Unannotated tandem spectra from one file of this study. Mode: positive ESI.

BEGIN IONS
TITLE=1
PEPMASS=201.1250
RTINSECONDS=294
102.0127 29
102.0309 15
105.0634 13
105.0696 23
110.0191 18
111.0191 30
113.9612 19
115.0519 42
116.0592 26
117.0674 23
119.0846 28
120.0226 32
128.0609 62
129.0681 100
130.0079 16
130.0771 13
131.0849 18
141.0676 35
142.0748 36
143.0820 28
145.0662 21
153.0675 28
157.0622 91
158.0651 14
159.0758 16
167.0819 15
171.0782 42
172.0843 17
END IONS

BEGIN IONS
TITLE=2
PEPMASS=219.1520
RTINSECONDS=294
103.0530 26
105.0682 28
115.0493 55
117.0645 17
117.0725 13
119.0839 16
121.0593 19
128.0580 100
129.0672 53
131.0390 16
131.0816 18
133.0991 11
141.0659 17
142.0662 33
142.0762 69
144.0905 19
145.0626 52
146.0721 21
149.0889 11
152.0491 12
153.0645 25
153.1091 11
153.8792 14
154.0729 16
160.0760 20
161.0945 20
162.0447 11
212.9623 28
END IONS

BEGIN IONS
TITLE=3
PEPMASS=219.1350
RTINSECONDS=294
121.1000 4
123.0769 2
131.0841 1
145.0991 2
147.1105 1
149.0889 1
159.0754 5
159.1047 2
159.1137 2
161.0908 3
161.1284 2
173.0882 4
173.1280 8
174.1244 1
174.1337 1
175.1068 13
177.1223 2
183.1120 2
191.1422 4
192.1398 1
201.1122 3
201.1224 15
202.1240 2
203.1102 2
203.1286 3
203.1368 9
204.1465 2
219.1318 100
END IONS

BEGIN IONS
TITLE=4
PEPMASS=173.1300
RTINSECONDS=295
105.0654 28
115.0526 19
116.0566 12
117.0664 22
119.0834 35
129.0666 82
130.0629 14
130.0734 12
130.0811 14
131.0830 100
133.0994 10
142.0681 14
142.0748 23
143.0841 56
144.0872 38
144.0942 20
145.0625 29
145.0953 60
145.1033 41
147.0787 17
153.0685 12
157.0998 27
158.0688 38
158.1033 46
159.0756 18
159.1088 11
160.0848 28
173.1294 44
END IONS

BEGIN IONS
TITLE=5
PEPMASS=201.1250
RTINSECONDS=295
102.0109 61
102.0310 35
110.0157 66
110.0204 23
111.0186 98
112.0169 16
113.9633 36
115.0525 63
117.0667 23
119.0847 38
120.0227 100
125.9811 33
128.0554 56
128.0621 44
129.0670 57
130.0047 38
133.0923 15
143.0372 25
156.0862 16
157.0635 32
END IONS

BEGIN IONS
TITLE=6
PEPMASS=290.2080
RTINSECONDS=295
116.0629 4
116.0691 3
119.0831 100
120.0863 14
175.1454 23
176.1532 2
244.2026 35
245.2019 4
274.2023 3
274.2202 5
290.2068 42
END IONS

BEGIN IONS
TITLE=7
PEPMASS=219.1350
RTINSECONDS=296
105.0634 12
105.0705 64
107.0841 12
111.0806 11
117.0679 39
119.0811 100
119.0904 33
128.0608 34
129.0573 15
129.0654 88
130.0740 13
130.8940 11
131.0805 41
133.0990 15
135.0763 17
142.0749 32
143.0810 77
145.0578 22
147.0819 18
151.0759 13
153.0652 13
155.0836 11
157.0973 39
160.0850 21
171.0721 16
172.0860 15
175.1090 16
191.0760 13
END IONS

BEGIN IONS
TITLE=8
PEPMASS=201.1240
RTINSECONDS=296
102.0104 2
105.0660 2
110.0177 1
115.0506 1
119.0825 4
120.0211 1
128.9466 1
130.0060 1
131.0762 1
131.0828 3
145.0910 1
145.0981 3
155.0786 1
155.0866 1
157.0974 2
159.0752 2
159.1134 1
172.0837 7
173.0914 26
173.1271 17
174.0952 4
174.1321 2
175.1038 1
183.1153 2
186.1001 1
187.1003 1
187.1107 1
201.1226 100
END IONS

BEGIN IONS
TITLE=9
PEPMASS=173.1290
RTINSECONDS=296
105.0674 22
115.0530 5
117.0704 7
119.0835 22
128.0591 4
129.0676 45
130.0722 14
130.0799 5
131.0828 100
132.0869 7
133.0971 6
143.0817 49
144.0905 26
145.0657 6
145.0976 44
146.0975 5
147.0758 4
153.0656 4
155.0836 8
156.0903 5
157.1014 5
158.0596 6
158.0695 16
158.0793 3
158.0993 15
158.1073 37
159.0749 4
173.1300 32
END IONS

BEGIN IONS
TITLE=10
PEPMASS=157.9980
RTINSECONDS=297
102.0452 5
103.0521 9
105.0675 5
106.9924 6
115.0500 20
119.0837 100
123.1410 5
128.0598 37
129.0590 5
142.0871 6
144.0473 8
END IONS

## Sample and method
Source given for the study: Fungi
Mass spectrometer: Xevo G2-S QTof
Medium: solid medium
Extract: ethyl acetate (100%)
Method: Xevo G2-S QTof, ESI positive, reverse phase C18
Material: fungal culture
Study: Fungi from Brazilian amazon - MMSRG
Repository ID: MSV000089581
